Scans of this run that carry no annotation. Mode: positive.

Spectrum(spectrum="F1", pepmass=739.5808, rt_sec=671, Mz=[308.1487, 184.0739, 306.1364, 185.0738, 239.0881, 280.1535, 309.1503, 736.4923, 290.1341, 737.5059, 234.1488, 257.1015, 218.1549, 736.5781, 244.1349, 737.4583, 235.1482, 263.1454], rel_int=[999, 513, 235, 234, 183, 121, 115, 110, 105, 100, 81, 71, 68, 65, 64, 61, 58, 53])

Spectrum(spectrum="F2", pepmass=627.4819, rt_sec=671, Mz=[213.0764, 195.0635, 177.0883, 167.0685, 625.4365, 223.0580, 265.1050, 625.5398, 214.0794, 353.2687, 281.0379, 193.0540, 253.0854, 221.0541, 563.4167, 281.2422, 255.0849, 281.1377], rel_int=[999, 224, 185, 157, 146, 120, 114, 109, 103, 102, 95, 89, 85, 83, 82, 81, 80, 79])

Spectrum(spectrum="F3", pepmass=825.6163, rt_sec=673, Mz=[352.1753, 334.1638, 353.1793, 335.1669, 316.1542, 288.1559, 464.3017, 757.5553, 306.1715, 350.1534, 332.1445, 756.5557, 295.1124, 244.1734, 284.1187, 290.1748, 412.1970, 307.1706], rel_int=[999, 830, 293, 202, 172, 132, 124, 114, 108, 95, 94, 94, 88, 82, 72, 64, 53, 51])

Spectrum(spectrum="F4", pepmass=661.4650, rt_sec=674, Mz=[661.4618, 337.2380, 177.0906, 249.1842, 477.3145, 549.3365, 483.3651, 478.3192, 659.5350, 489.3141, 297.2073, 658.4974, 249.1481, 193.1215, 391.2167, 411.2995, 309.2762, 261.1861], rel_int=[999, 197, 196, 182, 142, 129, 123, 116, 105, 102, 99, 97, 73, 70, 70, 70, 66, 66])

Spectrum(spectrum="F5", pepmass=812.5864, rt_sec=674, Mz=[184.0728, 538.3875, 295.0769, 752.5638, 810.5962, 756.5399, 468.2653, 369.1514, 146.9845, 753.5698, 812.5881, 426.2552, 430.2831, 313.0946, 808.5927, 510.3743, 748.5306, 581.4118], rel_int=[999, 237, 234, 232, 200, 197, 179, 173, 160, 148, 136, 134, 107, 105, 101, 96, 95, 94])

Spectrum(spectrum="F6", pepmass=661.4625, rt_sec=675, Mz=[661.4633, 549.3395, 477.3152, 177.0870, 489.3104, 658.4930, 265.1794, 296.1880, 659.4824, 297.2032, 249.1874, 277.1847, 507.3187, 550.3367, 478.3239, 295.1882, 550.3649, 178.0916], rel_int=[999, 131, 104, 99, 68, 68, 66, 63, 60, 56, 55, 51, 48, 46, 44, 39, 38, 38])

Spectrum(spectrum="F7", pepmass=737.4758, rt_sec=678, Mz=[737.4747, 184.0736, 308.1491, 185.0774, 306.1335, 290.1379, 309.1531, 734.5673, 735.5710, 326.1596, 262.1461, 280.1557, 125.0013, 288.1237, 244.1329, 735.5040, 173.1317], rel_int=[999, 459, 349, 49, 36, 36, 34, 32, 31, 27, 24, 24, 18, 18, 17, 17, 16])

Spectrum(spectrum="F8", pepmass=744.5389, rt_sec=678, Mz=[744.5389, 742.5208, 308.1505, 684.5197, 632.4144, 685.5157, 572.3943, 184.0731, 309.1526, 305.1729, 290.1383, 306.1334, 253.1058, 271.1180, 666.5364, 682.5038, 251.0939, 633.4157], rel_int=[999, 118, 110, 104, 48, 43, 38, 32, 29, 27, 25, 23, 22, 22, 22, 21, 20, 20])

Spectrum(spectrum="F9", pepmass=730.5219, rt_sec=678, Mz=[184.0740, 173.1326, 327.2307, 730.5208, 255.2127, 328.2371, 293.1702, 250.1414, 256.2189, 294.1384, 185.1310, 174.1366, 251.1492, 267.1526, 254.1503, 618.3965, 312.1461, 425.2696], rel_int=[999, 566, 443, 365, 278, 121, 91, 90, 85, 75, 67, 50, 47, 41, 35, 34, 34, 33])

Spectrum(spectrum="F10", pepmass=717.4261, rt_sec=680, Mz=[497.2769, 717.4261, 498.2847, 241.1944, 515.2916, 173.1324, 327.2332, 184.0725, 363.1692, 441.2137, 476.3121, 714.5556, 715.5511, 151.1139, 713.5673, 420.2428, 228.1516, 649.4733], rel_int=[999, 399, 328, 160, 81, 80, 69, 68, 62, 52, 51, 49, 48, 43, 43, 38, 33, 32])

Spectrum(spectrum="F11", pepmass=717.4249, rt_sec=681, Mz=[497.2807, 241.1920, 498.2811, 717.4232, 184.0723, 242.1968, 173.1354, 327.2290, 714.5410, 499.2809, 714.5866, 635.4774, 646.5350, 476.2901, 715.4943, 419.2365, 441.2177, 588.4184], rel_int=[999, 662, 495, 276, 185, 156, 150, 129, 126, 93, 84, 74, 72, 69, 69, 67, 67, 59])

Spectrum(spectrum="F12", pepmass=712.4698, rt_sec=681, Mz=[363.1666, 419.2356, 475.2977, 497.2712, 193.1584, 710.6179, 364.1824, 221.1511, 184.0717, 307.1120, 194.1572, 420.2373, 645.5343, 476.3014, 365.1838, 646.5357, 136.0872, 93.0713], rel_int=[999, 547, 261, 255, 198, 192, 178, 161, 156, 151, 145, 145, 140, 125, 112, 111, 109, 108])

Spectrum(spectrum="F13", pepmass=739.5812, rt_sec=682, Mz=[308.1488, 737.4780, 184.0744, 309.1512, 326.1621, 262.1437, 290.1382, 280.1546, 244.1327, 306.1317, 251.0937, 291.1433, 234.1463, 307.1360, 324.1426], rel_int=[999, 213, 186, 174, 161, 153, 121, 82, 81, 72, 58, 56, 37, 32, 31])

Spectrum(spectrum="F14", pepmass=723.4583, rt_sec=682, Mz=[723.4606, 452.3422, 308.1470, 512.3523, 340.2096, 184.0724, 250.1413, 720.5193, 294.1302, 361.2788, 309.1538, 242.2147, 312.1471, 721.6218, 251.1019, 294.2116, 105.0729, 470.3420], rel_int=[999, 164, 154, 124, 103, 83, 74, 69, 68, 61, 57, 55, 48, 41, 40, 39, 37, 37])

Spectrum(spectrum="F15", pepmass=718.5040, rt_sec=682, Mz=[241.1945, 497.2849, 242.1963, 255.2081, 184.0762, 243.2043, 308.1486, 498.2787, 718.5003, 308.8978, 355.2749, 286.2091, 327.2315, 531.3350, 219.1598, 478.3365, 196.0658, 173.1322], rel_int=[999, 470, 281, 280, 278, 224, 178, 132, 92, 79, 78, 76, 70, 68, 67, 66, 65, 63])

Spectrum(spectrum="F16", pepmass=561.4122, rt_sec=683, Mz=[561.4113, 449.2902, 337.1570, 559.5214, 450.2884, 451.2871, 167.0410, 95.0795, 137.0606, 247.1011, 162.1306, 99.1197, 284.2854, 407.2447, 135.1122, 433.2963, 281.2908, 559.4348], rel_int=[999, 458, 246, 217, 158, 127, 118, 84, 84, 83, 82, 79, 75, 69, 64, 63, 60, 60])

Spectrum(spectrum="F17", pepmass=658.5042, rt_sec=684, Mz=[658.5038, 656.4874, 225.0758, 544.3599, 297.2004, 279.1955, 197.0771, 207.0622, 432.2353, 226.0784, 549.3420, 251.2023, 478.3311, 656.5922, 433.2280, 546.3759, 295.1978, 545.3836], rel_int=[999, 867, 547, 334, 267, 239, 168, 165, 161, 149, 136, 131, 121, 121, 115, 106, 102, 94])

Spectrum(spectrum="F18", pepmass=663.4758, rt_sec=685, Mz=[661.4609, 663.4752, 660.4965, 207.0608, 297.2081, 603.4591, 661.5822, 225.0757, 437.2201, 295.2068, 181.0826, 304.9596, 601.4433, 549.3275, 549.3749, 603.6064, 223.1444, 167.1053], rel_int=[999, 563, 186, 109, 107, 99, 80, 78, 73, 72, 64, 62, 58, 57, 57, 54, 54, 53])

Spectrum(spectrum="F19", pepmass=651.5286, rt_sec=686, Mz=[262.1063, 264.1238, 280.1183, 282.1331, 192.1355, 265.1295, 649.4619, 238.1050, 234.1135, 220.0979, 190.1224, 263.1090, 281.1206, 236.1279, 283.1331, 648.4478, 218.1207, 589.4293], rel_int=[999, 962, 732, 316, 221, 210, 200, 189, 170, 167, 136, 123, 115, 115, 109, 102, 100, 69])

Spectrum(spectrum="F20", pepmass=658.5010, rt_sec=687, Mz=[658.5005, 656.4855, 546.3755, 544.3617, 547.3795, 545.3632, 432.2340, 434.2509, 225.0771, 433.2400], rel_int=[999, 545, 208, 186, 75, 71, 67, 45, 41, 25])

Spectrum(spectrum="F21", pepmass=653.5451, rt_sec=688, Mz=[264.1227, 262.1070, 282.1335, 544.3610, 280.1180, 192.1389, 236.1296, 220.0977, 265.1252, 432.2336, 190.1235, 263.1137, 283.1387, 163.1124, 225.0773, 218.1158, 545.3690, 281.1231], rel_int=[999, 667, 346, 270, 260, 220, 124, 110, 104, 104, 89, 81, 69, 69, 55, 55, 52, 48])

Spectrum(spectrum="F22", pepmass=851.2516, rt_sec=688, Mz=[355.0690, 371.0997, 372.1010, 429.1010, 445.1187, 373.0951, 359.0245, 849.5847, 223.0694, 356.0674, 446.1199, 782.5626, 357.0656, 299.0595, 430.0864, 503.1135, 783.5650, 225.0498], rel_int=[999, 472, 245, 236, 233, 185, 183, 167, 159, 159, 157, 151, 151, 141, 120, 79, 76, 74])

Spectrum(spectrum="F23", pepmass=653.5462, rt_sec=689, Mz=[264.1234, 262.1072, 282.1350, 280.1174, 192.1375, 544.3598, 265.1263, 220.0968, 190.1222, 236.1287, 432.2352, 238.1060, 225.0743, 163.1129, 263.1089, 283.1373, 216.1023, 150.0929], rel_int=[999, 427, 340, 202, 195, 192, 129, 111, 104, 95, 94, 61, 55, 48, 41, 35, 34, 32])

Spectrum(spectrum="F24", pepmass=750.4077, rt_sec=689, Mz=[709.3771, 711.3842, 748.5322, 710.3842, 747.5010, 712.3747, 747.5447, 746.5339, 251.0916, 713.3771], rel_int=[999, 544, 437, 384, 114, 111, 70, 43, 39, 35])

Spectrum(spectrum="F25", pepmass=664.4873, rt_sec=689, Mz=[664.4862, 661.4633, 661.5095, 603.4591, 227.0882, 662.4869, 225.0778, 660.5109, 604.4754, 209.0807, 601.4511, 603.5068, 207.0721, 551.3717, 153.0867, 181.0824, 550.3400, 551.3383], rel_int=[999, 837, 586, 501, 430, 390, 299, 281, 240, 209, 170, 169, 163, 156, 146, 144, 144, 141])

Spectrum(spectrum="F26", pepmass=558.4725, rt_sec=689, Mz=[169.0504, 187.0588, 170.0519, 141.0568, 177.0869, 471.3663, 123.0822, 191.1752, 355.0699, 249.0483, 231.0971, 113.0619, 233.0914, 327.1474, 127.0692, 163.1444, 169.0833, 165.1041], rel_int=[999, 195, 170, 110, 54, 49, 47, 45, 45, 44, 43, 42, 42, 41, 40, 40, 40, 38])

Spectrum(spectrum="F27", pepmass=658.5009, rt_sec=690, Mz=[658.5005, 546.3750, 656.4851, 547.3776, 434.2515, 225.0758, 227.0898, 544.3634, 432.2387, 416.2404, 265.1242, 545.3622, 435.2535, 264.1222, 548.3810, 209.0845, 283.1342, 191.1228], rel_int=[999, 190, 82, 65, 40, 27, 21, 19, 12, 12, 12, 10, 9, 9, 8, 6, 6, 6])

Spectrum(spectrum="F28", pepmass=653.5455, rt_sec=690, Mz=[264.1227, 282.1341, 192.1374, 265.1248, 236.1272, 190.1219, 262.1073, 283.1366, 218.1187, 544.3591, 163.1119, 191.1251, 238.1438, 220.0954], rel_int=[999, 222, 196, 189, 114, 96, 69, 56, 48, 47, 44, 37, 32, 30])

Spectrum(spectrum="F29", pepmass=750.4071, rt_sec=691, Mz=[709.3789, 710.3829, 711.3799, 712.3830, 748.5342, 688.5104, 689.5128, 713.3928], rel_int=[999, 463, 447, 167, 138, 40, 35, 35])

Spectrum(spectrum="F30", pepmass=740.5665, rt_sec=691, Mz=[575.4259, 306.1339, 308.1485, 184.0738, 391.2812, 740.5650, 309.1476, 576.4254, 682.5083, 288.1199, 683.4983, 290.1407, 737.4650, 146.9911, 185.0722, 280.1548, 361.2657, 186.0743], rel_int=[999, 742, 738, 714, 527, 439, 240, 213, 185, 170, 162, 145, 111, 108, 107, 102, 94, 89])

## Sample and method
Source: Homo sapiens
Mass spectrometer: maXis
Study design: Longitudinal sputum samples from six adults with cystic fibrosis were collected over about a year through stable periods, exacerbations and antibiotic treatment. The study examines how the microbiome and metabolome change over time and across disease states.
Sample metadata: material: sputum; clinical group: cystic fibrosis; extract: ethyl acetate and methanol; method: Bruker maXis Impact II, C18 reversed-phase LC-MS/MS
Data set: Longitudinal CF Sputum Samples
